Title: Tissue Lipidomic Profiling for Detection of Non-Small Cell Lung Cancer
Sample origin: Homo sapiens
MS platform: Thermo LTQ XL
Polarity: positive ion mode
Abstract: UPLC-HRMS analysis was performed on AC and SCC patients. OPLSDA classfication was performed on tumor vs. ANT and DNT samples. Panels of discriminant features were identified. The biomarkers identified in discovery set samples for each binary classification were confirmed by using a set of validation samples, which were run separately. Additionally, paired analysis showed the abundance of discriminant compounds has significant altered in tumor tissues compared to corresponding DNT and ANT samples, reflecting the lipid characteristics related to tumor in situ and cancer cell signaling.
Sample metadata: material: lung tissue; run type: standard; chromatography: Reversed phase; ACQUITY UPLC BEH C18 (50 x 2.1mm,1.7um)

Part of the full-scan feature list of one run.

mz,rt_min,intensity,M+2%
761.6118,4.84,1.2e5,-
138.0662,4.84,1.0e5,-
571.1430,4.84,1.0e5,-
142.0863,4.84,9.7e4,-
319.2438,4.84,9.1e4,-
320.2880,4.84,8.7e4,-
255.1954,4.84,8.0e4,-
453.1677,4.84,8.0e4,-
215.1252,4.86,2.9e5,-
609.5564,4.86,1.7e5,-
652.5710,4.86,1.3e5,-
745.5649,4.86,1.3e5,-
237.1527,4.86,1.1e5,-
254.2477,4.86,9.8e4,-
119.0858,4.86,9.5e4,-
357.0080,4.86,9.2e4,-
207.0726,4.86,9.2e4,-
431.3845,4.86,7.9e4,-
351.2702,4.86,7.8e4,-
153.0659,4.86,7.6e4,-
591.5457,4.88,3.3e5,-
352.2461,4.88,1.2e5,-
684.2032,4.88,1.1e5,-
150.0663,4.90,8.7e4,-
190.9794,4.92,9.1e4,-
600.4686,4.92,8.7e4,-
661.5487,4.94,2.3e5,-
639.5675,4.94,1.5e5,-
570.4577,4.94,1.0e5,-
530.3484,4.94,7.8e4,-
141.0658,4.96,1.4e5,-
548.1624,4.96,1.2e5,-
547.4919,4.96,1.2e5,-
443.0355,4.96,9.5e4,-
435.3277,4.98,1.1e5,-
758.2216,4.98,1.1e5,-
154.0975,4.98,1.1e5,-
135.0554,4.98,1.1e5,-
153.1023,4.98,1.0e5,-
458.2808,4.98,9.7e4,-
449.0580,4.98,9.4e4,-
270.2790,4.98,8.1e4,-
579.5457,5.00,2.1e5,-
155.0815,5.00,1.1e5,-
312.1659,5.00,9.6e4,-
139.1230,5.00,8.7e4,-
380.3374,5.02,1.2e5,-
394.3083,5.02,1.0e5,-
624.4976,5.02,8.3e4,-
136.1121,5.02,8.3e4,-
198.1489,5.02,7.3e4,-
291.2724,5.04,1.1e5,-
155.0702,5.04,1.0e5,-
574.4807,5.04,1.0e5,-
425.3046,5.04,9.8e4,-
155.1066,5.04,9.6e4,-
230.1752,5.04,8.8e4,-
183.0918,5.04,8.8e4,-
614.4837,5.04,8.4e4,-
695.6293,5.06,1.8e5,-
365.0819,5.06,1.4e5,-
144.0656,5.06,1.1e5,-
162.1026,5.06,1.0e5,-
309.0193,5.06,9.7e4,-
717.6114,5.06,9.3e4,-
185.0234,5.06,9.2e4,-
310.2742,5.06,7.5e4,-
411.1055,5.08,1.0e5,-
153.0910,5.08,1.0e5,-
506.4247,5.08,1.0e5,-
116.0822,5.08,9.0e4,-
231.2513,5.08,7.9e4,-
488.9785,5.10,1.3e5,-
111.0920,5.10,9.8e4,-
220.1058,5.10,9.7e4,-
222.0197,5.10,9.2e4,-
606.3671,5.10,7.4e4,-
571.1428,5.12,1.2e5,-
352.2459,5.12,1.0e5,-
274.1051,5.12,8.9e4,-
266.1234,5.12,8.7e4,-
658.4112,5.13,1.4e5,-
363.3297,5.13,9.9e4,-
304.0245,5.13,9.5e4,-
185.0921,5.13,9.1e4,-
115.0869,5.13,7.5e4,-
180.0867,5.15,1.3e5,-
156.1020,5.15,8.3e4,-
183.1016,5.15,7.9e4,-
213.1597,5.17,1.3e5,-
150.0762,5.17,8.8e4,-
301.2932,5.17,8.7e4,-
436.3409,5.19,1.2e5,-
163.1117,5.19,1.1e5,-
721.6393,5.19,9.9e4,-
600.5565,5.21,1.9e5,-
286.2376,5.21,1.5e5,-
149.0710,5.21,1.3e5,-
172.0968,5.21,8.2e4,-
220.1696,5.23,1.6e5,-
200.1645,5.23,1.3e5,-
195.1380,5.23,1.3e5,-
167.1067,5.23,1.2e5,-
458.2803,5.23,1.0e5,-
190.0498,5.23,1.0e5,-
530.3482,5.23,9.5e4,-
163.1328,5.23,7.5e4,-
744.5615,5.25,1.9e5,-
129.1024,5.25,1.5e5,-
209.0964,5.25,1.2e5,-
409.3115,5.25,1.2e5,-
429.3404,5.25,1.1e5,-
424.2823,5.25,1.1e5,-
217.0467,5.25,9.7e4,-
137.0961,5.25,9.6e4,-
503.1073,5.27,2.8e5,-
281.0507,5.27,1.9e5,-
659.5328,5.27,1.7e5,-
134.0393,5.27,1.4e5,-
633.5068,5.27,1.4e5,-
284.2278,5.27,1.3e5,-
298.0210,5.27,1.2e5,-
496.4208,5.27,1.0e5,-
237.1527,5.27,9.4e4,-
135.0553,5.27,9.3e4,-
414.4303,5.27,8.7e4,-
341.1088,5.29,1.6e5,-
382.3314,5.29,1.5e5,-
299.0617,5.29,1.4e5,-
173.0806,5.29,1.3e5,-
127.0868,5.29,1.2e5,-
116.0821,5.29,1.2e5,-
570.4572,5.29,1.2e5,-
227.1835,5.29,1.1e5,-
266.1233,5.29,1.1e5,-
274.1051,5.29,1.0e5,-
173.1172,5.29,9.8e4,-
350.2303,5.29,9.4e4,-
207.0725,5.29,9.3e4,-
256.2269,5.31,1.1e5,-
146.1175,5.31,1.0e5,-
363.3298,5.31,8.8e4,-
351.2701,5.31,8.4e4,-
759.5937,5.33,1.5e5,-
612.1834,5.33,9.4e4,-
592.8738,5.35,1.5e5,-
123.0806,5.35,1.0e5,-
429.2403,5.35,9.6e4,-
332.2196,5.35,9.0e4,-
163.1328,5.35,9.0e4,-
714.2129,5.37,2.0e5,-
223.1177,5.37,1.3e5,-
411.1056,5.37,1.0e5,-
150.0914,5.37,9.7e4,-
652.5706,5.37,9.5e4,-
301.2931,5.37,9.4e4,-
136.1121,5.37,9.3e4,-
357.0081,5.39,1.2e5,-
146.0812,5.39,9.4e4,-
758.5907,5.41,2.8e5,-
641.6554,5.41,2.5e5,-
575.5512,5.41,1.8e5,-
116.0821,5.41,1.1e5,-
266.0133,5.41,1.0e5,-
467.1941,5.41,1.0e5,-
250.0798,5.41,9.0e4,-
164.0819,5.41,8.8e4,-
761.2005,5.43,3.4e5,-
732.6303,5.43,1.6e5,-
186.1853,5.43,1.2e5,-
294.2427,5.43,1.1e5,-
259.1345,5.43,1.1e5,-
1199.7730,5.45,2.6e5,-
270.2426,5.45,1.3e5,-
512.5040,5.45,9.5e4,-
197.1173,5.45,8.6e4,-
564.3598,5.45,7.4e4,-
633.5060,5.47,1.8e5,-
548.8480,5.47,1.4e5,-
458.2801,5.47,1.3e5,-
180.1019,5.47,1.2e5,-
266.1516,5.47,8.5e4,-
710.6479,5.49,2.6e5,-
396.2592,5.49,1.2e5,-
473.2650,5.49,1.2e5,-
266.1233,5.49,1.1e5,-
123.0919,5.49,1.1e5,-
227.1835,5.49,1.0e5,-
495.3316,5.51,1.3e5,-
506.4249,5.51,1.0e5,-
453.1677,5.51,9.8e4,-
435.3276,5.51,9.8e4,-
167.1067,5.51,9.7e4,-
242.2840,5.53,1.2e5,-
135.0553,5.53,9.0e4,-
328.2847,5.53,8.2e4,-
153.1022,5.53,8.2e4,-
363.3298,5.53,7.8e4,-
656.6187,5.55,2.7e5,-
121.1249,5.55,2.2e5,-
113.0713,5.55,1.3e5,-
350.2302,5.55,9.6e4,-
239.0889,5.55,9.4e4,-
338.3630,5.57,1.1e5,-
448.3035,5.57,1.0e5,-
761.6112,5.57,9.5e4,-
139.1229,5.57,8.5e4,-
589.5305,5.59,3.1e5,-
659.5334,5.59,1.7e5,-
637.5513,5.59,1.6e5,-
571.1430,5.59,1.2e5,-
532.4709,5.59,1.2e5,-
111.0921,5.59,1.1e5,-
190.0499,5.59,1.0e5,-
750.5599,5.59,1.0e5,-
155.0702,5.59,9.8e4,-
230.1750,5.59,9.5e4,-
156.1383,5.61,7.8e4,-
731.6267,5.63,3.2e5,-
760.1993,5.63,1.2e5,-
141.0658,5.63,1.1e5,-
155.1067,5.63,9.8e4,-
138.0662,5.63,8.3e4,-
580.5301,5.64,1.4e5,-
246.1012,5.64,1.4e5,-
683.6292,5.64,1.3e5,-
681.6130,5.64,8.8e4,-
156.1019,5.64,8.1e4,-
327.0780,5.64,7.9e4,-
285.3345,5.64,7.9e4,-
762.6228,5.66,1.8e5,-
737.5454,5.66,1.2e5,-
209.0964,5.66,1.1e5,-
429.3407,5.66,9.7e4,-
137.0822,5.66,9.4e4,-
818.6116,5.66,9.2e4,-
119.0858,5.66,8.9e4,-
153.0910,5.66,8.9e4,-
206.0668,5.66,8.2e4,-
152.1070,5.66,8.1e4,-
236.1676,5.68,1.1e5,-
441.2977,5.68,1.0e5,-
127.0867,5.68,9.9e4,-
141.1638,5.70,1.3e5,-
116.0709,5.70,1.2e5,-
127.0391,5.70,1.1e5,-
267.0950,5.70,1.0e5,-
429.2403,5.70,9.3e4,-
212.1645,5.70,8.1e4,-
173.0810,5.72,1.4e5,-
436.3409,5.72,1.2e5,-
449.0577,5.72,1.1e5,-
371.1012,5.72,9.7e4,-
570.8607,5.74,1.3e5,-
352.2461,5.74,1.2e5,-
758.2212,5.76,1.2e5,-
443.0353,5.76,1.1e5,-
270.2428,5.76,1.0e5,-
180.1019,5.76,1.0e5,-
309.0192,5.76,8.5e4,-
517.3112,5.78,1.2e5,-
313.1987,5.78,1.2e5,-
361.3659,5.78,1.1e5,-
223.1693,5.78,9.8e4,-
458.2805,5.80,1.0e5,-
327.0781,5.80,9.8e4,-
332.2196,5.80,9.5e4,-
379.3014,5.80,9.0e4,-
155.0703,5.80,8.9e4,-
593.1248,5.82,1.3e5,-
283.2630,5.82,1.2e5,-
141.0659,5.82,1.1e5,-
156.1384,5.82,1.0e5,-
828.6190,5.82,9.2e4,-
425.0608,5.82,8.5e4,-
425.3046,5.84,1.4e5,-
143.1180,5.84,9.4e4,-
256.2270,5.84,9.4e4,-
161.0822,5.84,9.2e4,-
424.4512,5.86,3.2e5,-
603.5461,5.86,2.1e5,-
527.1587,5.88,1.4e5,-
495.3316,5.88,1.3e5,-
200.1645,5.88,1.2e5,-
435.3274,5.88,1.1e5,-
593.5617,5.88,1.0e5,-
474.2857,5.90,1.4e5,-
173.0921,5.90,1.2e5,-
360.1329,5.90,1.0e5,-
173.0812,5.92,1.4e5,-
266.1234,5.92,1.2e5,-
153.0910,5.92,9.4e4,-
141.1022,5.94,1.2e5,-
154.0050,5.94,1.1e5,-
548.1624,5.94,9.8e4,-
411.1054,5.94,9.6e4,-
350.2304,5.96,9.8e4,-
314.2690,5.98,1.1e5,-
459.6274,5.98,8.7e4,-
696.6327,6.00,1.3e5,-
448.3034,6.00,1.2e5,-
357.0081,6.00,1.1e5,-
167.1067,6.00,1.0e5,-
229.1799,6.00,9.5e4,-
406.2935,6.02,1.1e5,-
237.1527,6.02,1.0e5,-
172.0968,6.02,8.6e4,-
163.1329,6.02,7.4e4,-
121.1249,6.04,2.4e5,-
389.1233,6.04,1.2e5,-
737.5453,6.04,1.1e5,-
297.2619,6.04,1.1e5,-
119.0858,6.04,1.0e5,-
251.1432,6.04,7.6e4,-
164.0819,6.06,1.0e5,-
188.1281,6.06,1.0e5,-
313.2138,6.06,9.9e4,-
429.2403,6.06,9.5e4,-
183.0918,6.06,9.0e4,-
146.0924,6.08,1.2e5,-
371.3154,6.08,1.2e5,-
396.2592,6.08,1.0e5,-
452.3945,6.08,1.0e5,-
720.6327,6.10,2.5e5,-
556.4423,6.10,1.3e5,-
195.1592,6.10,1.1e5,-
295.2267,6.10,1.0e5,-
127.0391,6.12,1.3e5,-
168.1019,6.12,1.3e5,-
338.3632,6.12,1.1e5,-
153.0659,6.12,8.7e4,-
116.0709,6.12,8.1e4,-
146.0812,6.14,1.1e5,-
289.2737,6.15,1.6e5,-
633.5065,6.15,1.5e5,-
636.9001,6.15,1.3e5,-
684.2029,6.15,1.2e5,-
127.0868,6.15,1.2e5,-
110.0717,6.17,1.1e5,-
473.2651,6.17,1.1e5,-
135.0554,6.17,9.7e4,-
135.0805,6.17,9.5e4,-
180.0867,6.19,1.3e5,-
166.0864,6.19,1.2e5,-
327.2013,6.19,1.1e5,-
506.4248,6.19,1.0e5,-
265.1040,6.19,8.5e4,-
242.2841,6.21,1.2e5,-
130.0864,6.21,1.1e5,-
602.5130,6.21,8.7e4,-
449.0578,6.23,1.0e5,-
266.1234,6.23,9.3e4,-
496.4209,6.23,8.1e4,-
443.0352,6.23,7.4e4,-
198.1237,6.25,1.2e5,-
327.0781,6.25,1.1e5,-
180.1018,6.25,9.5e4,-
394.3084,6.27,9.4e4,-
570.4581,6.27,8.4e4,-
141.1022,6.29,1.1e5,-
467.1942,6.29,1.1e5,-
185.0921,6.29,9.9e4,-
294.2426,6.29,9.4e4,-
352.2459,6.31,1.3e5,-
379.3015,6.31,1.1e5,-
593.1250,6.31,1.1e5,-
133.0972,6.31,1.0e5,-
220.1057,6.31,9.0e4,-
771.6168,6.31,8.8e4,-
828.6190,6.31,8.0e4,-
763.6261,6.31,7.4e4,-
651.5670,6.33,2.6e5,-
200.1645,6.33,1.1e5,-
227.2117,6.33,1.1e5,-
267.0951,6.33,1.1e5,-
195.1380,6.33,1.0e5,-
368.1134,6.33,9.6e4,-
665.5824,6.35,2.0e5,-
394.3529,6.35,1.1e5,-
520.3330,6.35,1.1e5,-
1029.5578,6.35,9.9e4,-
150.0762,6.35,9.7e4,-
182.9852,6.37,3.7e5,-
666.4633,6.37,1.8e5,-
593.5619,6.37,1.4e5,-
592.8739,6.37,1.4e5,-
270.2427,6.37,1.3e5,-
758.2217,6.37,1.2e5,-
304.0244,6.37,1.2e5,-
734.5922,6.37,1.1e5,-
425.3047,6.37,1.0e5,-
138.0662,6.37,9.4e4,-
213.1597,6.37,8.9e4,-
750.6242,6.37,8.8e4,-
580.5299,6.39,2.1e5,-
636.8997,6.39,1.6e5,-
1157.0119,6.39,1.4e5,-
750.5592,6.39,1.2e5,-
146.0812,6.39,1.1e5,-
727.4662,6.39,1.1e5,-
